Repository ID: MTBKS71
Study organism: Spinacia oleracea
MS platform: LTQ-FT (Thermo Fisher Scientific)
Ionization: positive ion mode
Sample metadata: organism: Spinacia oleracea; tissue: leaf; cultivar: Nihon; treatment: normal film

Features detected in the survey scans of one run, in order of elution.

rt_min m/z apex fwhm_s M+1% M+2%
14.91 250.094 1.2e4 7 - -
14.94 418.171 1.4e4 8 - -
14.94 691.046 1.2e4 24 - -
14.98 566.155 9.0e3 11 - -
15.01 789.764 9.7e3 26 - -
15.01 664.203 9.5e3 8 - -
15.10 207.112 7.5e3 11 - -
15.13 614.279 2.6e4 20 - -
15.13 394.894 1.2e4 27 - -
15.13 502.587 1.1e4 22 - -
15.13 460.708 8.0e3 14 - -
15.13 368.567 7.6e3 15 - -
15.16 691.062 2.6e4 11 - -
15.16 552.853 2.1e4 22 - -
15.16 789.781 2.1e4 16 - -
15.16 373.171 1.9e4 7 - -
15.16 921.407 1.7e4 18 - -
15.16 1382.082 1.6e4 26 - -
15.16 394.898 1.6e4 18 - -
15.16 502.595 1.6e4 14 - -
15.16 1105.680 1.5e4 20 - -
15.16 425.274 1.5e4 18 - -
15.16 460.713 1.3e4 16 - -
15.16 425.286 1.2e4 11 - -
15.16 394.906 1.1e4 13 - -
15.16 460.726 1.0e4 13 - -
15.16 368.572 9.6e3 20 - -
15.16 422.160 9.2e3 13 - -
15.19 691.074 2.4e4 9 - -
15.19 614.290 2.2e4 14 - -
15.19 552.862 1.9e4 13 - -
15.19 789.796 1.9e4 14 - -
15.19 690.032 1.9e4 5 - -
15.19 460.194 1.8e4 9 - -
15.19 1266.776 1.8e4 9 77 -
15.19 921.424 1.5e4 13 - -
15.19 394.910 1.3e4 7 - -
15.19 460.720 1.2e4 13 - -
15.19 425.280 1.2e4 13 - -
15.19 502.603 1.2e4 18 - -
15.19 414.285 1.0e4 11 - -
15.19 547.250 7.7e3 7 - -
15.19 368.576 7.6e3 33 - -
15.22 689.780 1.8e4 7 96 -
15.34 691.064 1.4e4 13 - -
15.34 812.420 9.1e3 56 - -
15.37 651.653 2.5e4 11 - -
15.40 651.053 2.3e4 7 - -
15.40 651.853 2.2e4 7 - -
15.40 236.184 1.5e4 17 - -
15.40 691.081 1.4e4 13 - -
15.40 614.295 1.4e4 13 - -
15.40 502.609 9.4e3 28 - -
15.40 1105.712 9.1e3 15 - -
15.40 394.908 8.2e3 13 - -
15.47 552.869 1.1e4 19 - -
15.50 614.321 1.4e4 11 - -
15.50 691.109 1.4e4 11 - -
15.50 789.828 1.1e4 24 - -
15.50 460.744 8.2e3 9 - -
15.50 425.303 7.9e3 26 - -
15.56 308.001 8.7e3 9 - -
15.59 350.117 1.7e4 8 27 -
15.59 614.304 1.3e4 13 - -
15.59 789.812 9.4e3 9 - -
15.59 394.916 9.1e3 25 - -
15.59 552.881 8.8e3 17 - -
15.59 502.618 8.3e3 23 - -
15.59 425.292 8.1e3 25 - -
15.65 456.163 1.2e4 6 - -
15.69 637.046 1.8e4 8 - -
15.69 637.246 1.5e4 8 - -
15.69 636.845 1.2e4 8 41 -
15.69 637.446 1.1e4 8 - -
15.69 614.298 1.0e4 15 - -
15.69 614.311 1.0e4 26 - -
15.69 637.646 7.9e3 8 - -
15.78 614.321 1.2e4 8 - -
15.78 552.890 9.4e3 8 - -
15.88 313.138 1.3e4 8 45 -
15.88 551.353 9.6e3 51 - -
15.91 711.199 2.0e4 10 29 -
15.91 746.236 1.8e4 10 43 -
15.91 747.221 7.9e3 10 - -
15.94 612.230 1.4e4 8 - -
15.97 691.047 1.3e4 10 - -
15.97 789.765 9.5e3 8 - -
16.04 730.799 2.5e4 6 - -
16.04 350.117 1.9e4 57 - -
16.04 731.049 1.1e4 7 - -
16.04 1382.111 9.8e3 32 - -
16.07 691.073 1.5e4 11 - -
16.07 552.862 1.1e4 13 - -
16.10 691.081 1.4e4 17 - -
16.10 394.910 8.0e3 34 - -
16.10 266.233 7.6e3 28 - -
16.13 541.282 1.2e4 15 - -
16.13 551.854 1.1e4 15 - -
16.19 612.230 1.3e4 8 - -
16.19 691.096 8.5e3 13 - -
16.19 308.001 8.3e3 21 - -
16.19 614.309 7.8e3 11 - -
16.22 789.806 1.2e4 23 - -
16.22 309.998 9.6e3 27 - -
16.22 460.724 8.2e3 15 - -
16.29 460.092 1.2e4 8 - -
16.32 425.278 1.0e4 32 - -
16.32 460.712 8.9e3 23 - -
16.35 551.353 1.0e4 23 - -
16.35 298.186 9.3e3 9 - -
16.35 499.266 7.6e3 15 - -
16.38 541.485 1.0e4 7 - -
16.38 1382.078 9.0e3 32 - -
16.41 691.063 1.7e4 19 - -
16.41 614.281 1.6e4 21 - -
16.41 552.855 1.4e4 23 - -
16.41 394.902 1.0e4 11 - -
16.41 502.600 1.0e4 42 - -
16.41 1105.679 9.1e3 32 - -
16.44 308.001 8.7e3 39 - -
16.44 921.407 8.7e3 32 - -
16.44 249.206 7.7e3 17 - -
16.48 789.780 1.2e4 21 - -
16.48 552.849 1.2e4 13 - -
16.48 394.897 9.5e3 26 - -
16.48 425.272 8.4e3 15 - -
16.48 518.676 8.1e3 9 - -
16.51 236.184 1.5e4 9 - -
16.54 425.267 8.9e3 15 - -
16.54 460.705 8.1e3 21 - -
16.54 236.183 8.1e3 6 - -
16.57 691.092 1.3e4 7 - -
16.57 614.306 1.2e4 15 - -
16.57 552.876 1.1e4 15 - -
16.57 394.914 8.3e3 13 - -
16.60 717.504 3.0e4 7 63 -
16.60 717.253 2.4e4 7 141 -
16.60 614.267 1.3e4 15 - -
16.60 552.842 1.2e4 19 - -
16.63 552.860 8.4e3 19 - -
16.66 502.601 8.0e3 21 - -
16.69 552.854 1.2e4 15 - -
16.69 309.998 8.3e3 46 - -
16.69 229.155 8.0e3 13 - -
16.72 691.081 1.4e4 8 - -
16.72 552.867 1.1e4 11 - -
16.72 425.287 8.4e3 8 - -
16.72 502.607 8.0e3 11 - -
16.79 780.288 1.0e4 8 - -
16.82 325.150 1.3e4 7 - -
16.88 336.817 2.6e4 12 44 -
16.88 540.948 2.4e4 149 - -
16.88 594.242 1.7e4 7 - -
16.88 691.025 1.5e4 12 - -
16.88 614.249 1.3e4 11 - -
16.88 552.826 1.1e4 7 - -
16.88 789.741 1.0e4 21 - -
16.88 1382.012 8.9e3 11 - -
16.88 381.036 8.8e3 117 - -
16.91 614.260 1.5e4 14 - -
16.91 789.758 1.4e4 12 - -
16.91 609.065 1.1e4 7 - -
16.91 502.582 1.0e4 14 - -
16.91 425.263 1.0e4 18 - -
16.91 460.700 8.6e3 14 - -
16.94 691.050 1.7e4 25 - -
16.94 394.889 1.1e4 33 - -
16.94 1382.057 9.8e3 18 - -
16.94 921.390 9.5e3 18 - -
16.94 552.835 9.2e3 23 - -
16.94 413.202 7.7e3 7 - -
16.96 350.117 2.3e4 36 23 -
16.96 236.184 1.8e4 31 - -
16.96 805.688 1.6e4 18 - -
16.96 614.269 1.5e4 29 - -
16.96 541.282 1.1e4 29 - -
16.96 691.037 1.0e4 27 - -
16.96 1105.657 9.9e3 20 - -
16.96 308.001 8.4e3 23 - -
16.99 786.166 1.8e4 9 30 -
16.99 551.353 1.2e4 51 - -
16.99 691.006 1.0e4 14 - -
17.02 502.588 8.8e3 18 - -
17.02 509.174 8.6e3 13 - -
17.05 460.091 2.9e4 9 - -
17.05 255.091 2.4e4 11 21 -
17.05 699.744 1.5e4 5 53 -
17.05 805.186 7.7e3 16 182 -
17.08 413.142 1.2e4 5 - -
17.08 552.847 1.2e4 31 - -
17.11 1120.732 9.1e3 126 - -
17.14 1382.083 9.1e3 18 - -
17.18 691.064 1.5e4 16 - -
17.18 614.279 1.5e4 11 - -
17.18 552.853 1.2e4 11 - -
17.18 502.595 9.5e3 24 - -
17.21 236.184 1.8e4 19 - -
17.21 309.998 8.1e3 23 - -
17.24 802.688 1.8e4 9 50 -
17.24 803.022 1.1e4 13 - -
